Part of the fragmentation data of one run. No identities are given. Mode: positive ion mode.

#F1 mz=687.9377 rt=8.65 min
strong (>30%): 309.2794
medium (5-30%): 310.2849 365.1065

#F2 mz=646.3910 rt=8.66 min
strong (>30%): 646.3901
medium (5-30%): 309.2792 310.2817
weak (<5%): 89.0589 99.0434 133.0841 144.0773 265.2531 311.2886 349.1789 393.2106 435.2183 437.2286 523.2660 525.2875 567.3010 643.3791 643.8832

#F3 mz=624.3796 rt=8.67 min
strong (>30%): 622.0290 624.3771
medium (5-30%): 309.2788 540.0059
weak (<5%): 310.2831 475.9937 477.9890 558.0166

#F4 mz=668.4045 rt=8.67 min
strong (>30%): 309.2792 668.4037
medium (5-30%): 133.0855 310.2835 622.0267
weak (<5%): 144.0816 311.2849 665.4026

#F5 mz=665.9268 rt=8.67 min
strong (>30%): 309.2785
medium (5-30%): 89.0607 133.0863 310.2795 602.3559 622.0251

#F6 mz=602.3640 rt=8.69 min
strong (>30%): 602.3631
medium (5-30%): 309.2784 310.2812
weak (<5%): 89.0603 95.0860 111.0451 133.0856 265.2525 311.2860 435.2214 479.2459 599.3502 599.8610

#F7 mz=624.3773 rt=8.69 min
strong (>30%): 622.0286
medium (5-30%): 309.2791 540.0051 624.3764
weak (<5%): 310.2816 475.9933 477.9880 558.0150

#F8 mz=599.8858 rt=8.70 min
strong (>30%): 309.2792
medium (5-30%): 133.0841 310.2827
weak (<5%): 89.0594 109.1006 135.1153 177.1107 265.2528 311.2844 391.1874 435.2228 437.2361

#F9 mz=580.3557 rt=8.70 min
strong (>30%): 309.2789 580.3510
medium (5-30%): 310.2819
weak (<5%): 89.0600 99.0434 133.0849 265.2526 311.2884 435.2227 577.3412 577.8433

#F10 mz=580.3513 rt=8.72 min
strong (>30%): 580.3511
medium (5-30%): 309.2787 310.2824
weak (<5%): 89.0598 99.0445 121.1012 133.0854 265.2533 311.2873 349.1805 479.2466 577.3435 577.8444

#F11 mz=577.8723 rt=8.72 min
strong (>30%): 309.2785
medium (5-30%): 310.2815
weak (<5%): 89.0593 99.0434 133.0860 135.1174 177.1119 265.2515 311.2851 391.1931 393.2056 435.2267

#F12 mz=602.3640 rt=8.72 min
strong (>30%): 309.2787 602.3638
medium (5-30%): 89.0607 133.0841 310.2826
weak (<5%): 177.1136 210.1154 265.2535 305.1608 311.2859 353.3077 365.1053 393.2106 437.2351 481.2639 599.8606

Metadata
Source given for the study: food metagenome
Acquired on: maXis
Sample: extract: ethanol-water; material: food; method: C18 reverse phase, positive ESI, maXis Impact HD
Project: GFOP - Food - Plate1-26;28
